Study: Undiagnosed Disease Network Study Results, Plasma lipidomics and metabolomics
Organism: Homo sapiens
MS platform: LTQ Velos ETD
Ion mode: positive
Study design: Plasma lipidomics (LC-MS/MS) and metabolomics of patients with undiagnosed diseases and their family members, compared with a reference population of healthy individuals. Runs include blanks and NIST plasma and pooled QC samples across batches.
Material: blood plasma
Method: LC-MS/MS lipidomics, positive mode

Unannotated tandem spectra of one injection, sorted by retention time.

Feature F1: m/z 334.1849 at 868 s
strong (>30%): 101.0404 169.0818 316.2581 317.1468
medium (5-30%): 97.0885 99.1141 109.1018 111.0882 113.0740 115.1481 125.0970 141.0374 149.0737 155.1927 157.0296 167.1716 171.1520 215.1154 274.1696 276.2210 287.9762 299.2110

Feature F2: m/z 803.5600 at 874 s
strong (>30%): 219.1597 220.1385 786.6728
medium (5-30%): 203.1500 221.1688 730.5278 784.9860 785.9127
weak (<5%): 729.4971

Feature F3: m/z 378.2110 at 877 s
strong (>30%): 115.0886 123.1333 141.1236 157.1326 248.0347 360.3511 361.2545
medium (5-30%): 85.0726 111.1218 125.0888 131.1466 137.1451 139.1667 142.1423 179.1374 181.1956 290.3302 318.3195 320.2892 333.3371 343.2782 359.3497

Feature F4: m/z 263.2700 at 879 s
strong (>30%): 132.1380
medium (5-30%): 104.9919
weak (<5%): 245.1526

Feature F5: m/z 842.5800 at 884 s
strong (>30%): 722.5844 754.5412 765.6534 782.6536 783.6921 807.5264 824.1876 824.8725 825.6611
medium (5-30%): 379.2191 598.3918 654.4614 669.4648 679.9617 712.4274 714.5819 784.5442 796.7900 798.6851 806.5643 812.5970 831.0211

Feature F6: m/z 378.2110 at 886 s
strong (>30%): 97.0941 99.0157 111.1070 113.0231 123.1016 141.0417 157.0541 248.1566 359.4049 360.2640 361.2673
medium (5-30%): 101.1141 109.1421 137.1721 139.0898 195.1511 231.1223 315.2315 317.0357 318.1465 342.3798 343.1874

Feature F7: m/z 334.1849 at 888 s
strong (>30%): 97.1200 101.1238 169.1319 316.2448 317.1497
medium (5-30%): 109.1488 115.1368 123.1187 131.0462 149.1476 153.1877 155.1316 157.1673 167.1982 171.0764 187.2104 204.1941 215.2454 218.2289 257.2837 274.2453 299.2774

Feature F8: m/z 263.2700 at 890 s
strong (>30%): 132.1379
medium (5-30%): 104.9918 245.1529

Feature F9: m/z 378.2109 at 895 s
strong (>30%): 115.1182 141.1577 157.1816 360.3043 361.1842
medium (5-30%): 95.0949 101.1233 109.1247 111.1453 113.0889 123.1366 131.1169 155.0767 171.1267 241.0877 248.1671 289.2684 318.2240 333.3205 342.3118 343.2960 359.3398

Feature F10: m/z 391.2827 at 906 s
strong (>30%): 113.1279 149.0100 150.0264 279.1996 280.1633 374.2853 375.2656
medium (5-30%): 97.0618 99.1347 114.1197 115.0940 123.1437 127.0639 137.0048 157.0784 166.9717 168.0583 262.1529 329.2507 332.2462 357.2482 373.3063

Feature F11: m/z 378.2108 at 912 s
strong (>30%): 99.1142 115.1555 248.2262 360.4105 361.2162
medium (5-30%): 101.1011 123.1007 131.0490 137.1652 141.1194 157.1324 195.2329 222.1856 233.2383 289.3085 318.2615 319.2771 320.3178 332.8286 333.9335 343.1369 359.3993

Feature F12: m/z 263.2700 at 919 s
strong (>30%): 132.1379
medium (5-30%): 104.9918 245.1527

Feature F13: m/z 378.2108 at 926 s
strong (>30%): 97.0651 99.1293 113.0823 115.0462 157.0536 248.2271 359.4084 360.3116 361.1785
medium (5-30%): 101.1122 109.1261 111.1210 123.1208 140.9847 142.0667 153.0335 159.1343 315.2374 318.1710 319.3438 320.2737 343.1852

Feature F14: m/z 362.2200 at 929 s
strong (>30%): 345.1725
medium (5-30%): 95.1299 97.1275 99.0933 101.0162 111.1311 113.1396 115.1448 123.0434 132.1419 157.1527 285.0685 295.2414 302.1652 317.2313 327.1547 344.2577
weak (<5%): 141.1006 243.1627

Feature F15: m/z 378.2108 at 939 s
strong (>30%): 97.1323 98.9251 111.1320 113.0082 115.0490 123.0532 141.1702 157.1245 318.2285 360.2517 361.1769 369.2038
medium (5-30%): 95.1028 101.0348 139.1028 142.1743 169.0173 195.1676 248.0838 342.2515 343.1889 359.2681

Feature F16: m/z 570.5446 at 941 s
strong (>30%): 225.2068 272.3098 553.4775
medium (5-30%): 135.0877 149.1230 254.2820 328.3780 496.5714 552.4587
weak (<5%): 123.1369

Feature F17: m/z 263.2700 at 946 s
strong (>30%): 132.1378
medium (5-30%): 104.9918
weak (<5%): 245.1526

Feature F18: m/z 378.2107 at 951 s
strong (>30%): 97.1259 99.1100 113.1256 115.1031 122.9470 141.1169 157.1385 248.1491 359.4262 360.2307 361.2131
medium (5-30%): 101.0705 111.0609 125.1486 137.1462 195.2435 231.1612 289.3340 318.2469 320.2776 332.2832 343.1276

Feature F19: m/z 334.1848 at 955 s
strong (>30%): 96.9672 316.2174 317.2170
medium (5-30%): 95.1116 99.1000 101.1385 109.0851 111.0545 113.0898 115.1127 123.1355 127.1247 148.9651 155.1762 157.1573 167.1137 169.0844 171.0712 215.2231 274.3039 298.2428 299.2535

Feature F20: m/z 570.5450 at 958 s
strong (>30%): 225.2215 272.3014
medium (5-30%): 135.1075 149.1427 254.3172 271.3167 328.3575 453.4895 496.5957 514.3705 553.4794
weak (<5%): 121.1127 137.1166

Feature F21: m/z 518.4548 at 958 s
strong (>30%): 431.3629
medium (5-30%): 500.5391 501.3420
weak (<5%): 262.2737 432.0662 483.3779

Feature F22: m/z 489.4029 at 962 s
strong (>30%): 431.4607
medium (5-30%): 317.2400 359.0438 377.2264 447.4282 454.2301 471.3490 472.3181 480.8994
weak (<5%): 413.4311 419.1079

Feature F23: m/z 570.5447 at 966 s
strong (>30%): 225.2075 272.3136
medium (5-30%): 135.1095 207.2079 328.3462 496.5700 553.5596
weak (<5%): 123.1359 137.0839 149.1553

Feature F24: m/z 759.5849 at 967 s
strong (>30%): 629.4114 699.4636 741.6494 759.5856
medium (5-30%): 267.1385 281.0795 299.0514 341.1007 429.1371 430.1080 441.3000 489.2654 503.1671 504.2042 505.1236 513.2967 618.6727 627.5034 685.4704 700.5306 701.6265 742.6160

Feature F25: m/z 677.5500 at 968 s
strong (>30%): 184.0727
medium (5-30%): 185.0763 186.0772

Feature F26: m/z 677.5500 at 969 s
strong (>30%): 184.0643
medium (5-30%): 185.0567 186.0342 659.5828 677.5446
weak (<5%): 658.6086

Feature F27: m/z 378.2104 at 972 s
strong (>30%): 97.0903 99.0237 113.1370 115.0603 123.1010 157.1215 248.2274 343.2124 359.3413 360.2935 361.2327
medium (5-30%): 93.1077 95.1179 101.0483 111.1254 137.1450 141.1546 318.2869 320.3245 334.3645 342.1797 350.3811

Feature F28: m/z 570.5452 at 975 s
strong (>30%): 225.1858 272.2958 553.4283
medium (5-30%): 123.0941 135.0863 137.1004 254.2983 271.2842 311.3066 328.3366 496.4888 552.3519
weak (<5%): 149.1237 371.3014 561.8701

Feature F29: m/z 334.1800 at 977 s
strong (>30%): 99.0633 316.2229 317.1446
medium (5-30%): 109.0848 111.1527 113.0906 115.0886 123.1039 141.1220 149.0927 154.9252 157.0420 167.2020 169.1409 171.1827 187.0755 203.2523 215.1880 256.8115 267.1447 276.2075 299.2947

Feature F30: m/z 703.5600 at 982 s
strong (>30%): 184.1043
medium (5-30%): 185.0547 684.6719 685.6755
weak (<5%): 186.0528

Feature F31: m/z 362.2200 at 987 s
strong (>30%): 344.3449 345.2317
medium (5-30%): 101.0918 115.0756 123.1460 157.0865 242.7677 302.2753 304.3628 326.3479 327.3460
weak (<5%): 141.1412 153.1533 215.1505 260.1354 262.2180 295.3326 298.9990 334.4099

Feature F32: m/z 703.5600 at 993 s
strong (>30%): 184.1020
medium (5-30%): 185.0757 186.0653 684.6506 685.6743

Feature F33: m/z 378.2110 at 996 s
strong (>30%): 97.1298 99.0450 113.0723 115.1350 360.2768 361.2657
medium (5-30%): 95.0497 101.1088 109.1481 121.1422 123.1286 137.0839 141.1529 157.1189 169.1670 195.1693 248.2113 289.3301 290.2737 318.1976 343.2287 359.2894

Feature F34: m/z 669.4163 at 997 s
strong (>30%): 283.2795 311.3107 539.3672 581.2401 595.3737 609.4010 611.3710 651.3785
medium (5-30%): 284.3503 312.3214 335.1993 351.2759 365.2159 381.2827 425.1625 437.2650 439.2708 481.2906 531.3737 593.5816 625.5084 652.4529

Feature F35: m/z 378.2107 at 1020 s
strong (>30%): 99.0846 115.0428 248.1311 360.3202 361.2236
medium (5-30%): 91.1049 101.0908 111.0644 113.1015 123.1384 141.1768 157.0511 171.1901 231.1125 290.2882 315.2897 318.2725 320.3536 342.2446 343.2420 359.4309 369.2888

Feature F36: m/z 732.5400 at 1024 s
strong (>30%): 184.0190
medium (5-30%): 185.0516 186.1355 591.5822 714.8237 715.6287
weak (<5%): 602.5575 697.6342

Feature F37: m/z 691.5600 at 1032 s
strong (>30%): 184.0744
medium (5-30%): 185.0720 186.0361 672.8011 673.6139

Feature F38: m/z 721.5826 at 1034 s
strong (>30%): 184.0792
medium (5-30%): 661.5768 703.6475

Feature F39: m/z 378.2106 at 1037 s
strong (>30%): 99.0352 115.0881 157.1365 248.0625 359.3441 360.3089 361.2240
medium (5-30%): 97.1335 101.0984 111.1135 113.0373 123.0682 141.1754 155.0933 159.1271 195.1816 289.3142 318.3000 320.2011 342.2802 343.2985 369.1467

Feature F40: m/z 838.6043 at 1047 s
strong (>30%): 653.6708 778.6653 779.5535 780.6388
medium (5-30%): 478.3967 502.4125 524.3374 573.3848 584.4193 648.5684 655.5768 733.5424 788.9385 802.7256 803.6294 806.7360 820.7142 821.6106
weak (<5%): 184.0103 658.6066 708.5710 781.7065

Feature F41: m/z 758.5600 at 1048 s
strong (>30%): 184.0559
medium (5-30%): 185.0277

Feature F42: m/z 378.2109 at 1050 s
strong (>30%): 97.0673 99.0360 101.0944 115.0643 123.1194 141.1736 360.2786 361.2838
medium (5-30%): 85.1040 95.0706 111.1460 113.0800 137.0608 142.0758 157.1342 248.2213 311.2810 315.2931 318.2953 320.2745 343.2941 359.4177

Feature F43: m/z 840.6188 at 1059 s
strong (>30%): 782.6660
medium (5-30%): 502.3673 657.5241 780.6838 781.5586 804.7044 808.7677 822.7437
weak (<5%): 655.6971

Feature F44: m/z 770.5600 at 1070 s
strong (>30%): 184.0594
medium (5-30%): 185.0071 186.0496 645.5961 646.5310 710.6566
weak (<5%): 752.4015

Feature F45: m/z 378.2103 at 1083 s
strong (>30%): 99.0826 360.3278 361.2372
medium (5-30%): 97.0588 101.1334 109.1487 113.1179 115.0735 123.0620 137.1242 139.1477 141.0400 155.1672 157.1111 159.1949 171.1455 195.1302 248.1484 289.2477 290.2382 318.2623 343.1795

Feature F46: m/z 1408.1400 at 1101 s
strong (>30%): 703.7448 704.6598 886.7810 887.7556
medium (5-30%): 705.6218 888.7263
weak (<5%): 718.7220

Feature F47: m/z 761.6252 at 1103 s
strong (>30%): 184.0995 622.1812 634.0209 702.7175 743.6121
medium (5-30%): 282.0500 462.9341 478.4567 504.1970 506.2456 523.4788 526.4853 578.5854 599.5875 609.8552 631.6055 637.6794 703.6249 719.4441 726.5472 732.9395 744.6531

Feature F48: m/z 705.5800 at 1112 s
strong (>30%): 184.0622
medium (5-30%): 185.0404 186.0541 686.6904 687.6548

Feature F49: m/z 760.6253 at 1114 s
strong (>30%): 577.5616 701.5543
medium (5-30%): 146.9816 184.0730

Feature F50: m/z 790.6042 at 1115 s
strong (>30%): 184.0510 732.6306
medium (5-30%): 649.5661 731.8070 773.6421
weak (<5%): 730.6096 772.8115

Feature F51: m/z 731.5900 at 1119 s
strong (>30%): 184.0960
medium (5-30%): 185.0679 186.1158 682.3336 713.7141

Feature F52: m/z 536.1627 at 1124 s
strong (>30%): 149.0446 281.0504 299.0610 415.0358
medium (5-30%): 147.0654 167.0550 221.0840 223.0631 225.0425 239.0943 326.9651 341.0171 344.9757 359.0276
weak (<5%): 355.0691

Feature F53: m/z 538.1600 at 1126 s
strong (>30%): 149.0445 281.0504 282.0507 283.0475 299.0608 300.0612 301.0582 417.0338
medium (5-30%): 147.0652 150.0430 151.0411 167.0548 221.0838 223.0659 225.0578 328.9618 343.0146 344.9743 346.9734 361.0255 415.0349 416.0364

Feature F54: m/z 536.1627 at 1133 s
strong (>30%): 149.0444 281.0500 299.0607 415.0352
medium (5-30%): 147.0652 167.0548 221.0837 223.0629 239.0941 326.9647 341.0167 344.9753 359.0272
weak (<5%): 225.0423

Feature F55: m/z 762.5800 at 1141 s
strong (>30%): 184.0728 185.0764 186.0771
medium (5-30%): 187.0807

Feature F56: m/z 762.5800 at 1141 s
strong (>30%): 184.0760 185.0637 186.0388
medium (5-30%): 187.0715

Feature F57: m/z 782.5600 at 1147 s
strong (>30%): 722.6174
medium (5-30%): 598.5938 721.7945 723.5750

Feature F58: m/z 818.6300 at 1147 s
strong (>30%): 184.0546 760.7047 780.7939
medium (5-30%): 759.6996 781.8899

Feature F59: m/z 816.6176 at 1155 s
strong (>30%): 184.0728
medium (5-30%): 502.3256 504.3432 505.3523 526.3260 527.3331
weak (<5%): 503.3311

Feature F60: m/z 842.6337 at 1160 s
strong (>30%): 146.9815 184.0728 659.4996
medium (5-30%): 637.5161 783.4905
weak (<5%): 657.1356

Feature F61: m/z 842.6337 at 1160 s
strong (>30%): 783.5465 784.7031
medium (5-30%): 659.5543

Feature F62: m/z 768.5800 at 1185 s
strong (>30%): 184.0607
medium (5-30%): 185.0301 527.3524
weak (<5%): 526.4611

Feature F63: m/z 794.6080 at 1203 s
strong (>30%): 184.0508 735.5945
medium (5-30%): 611.5535 734.8973
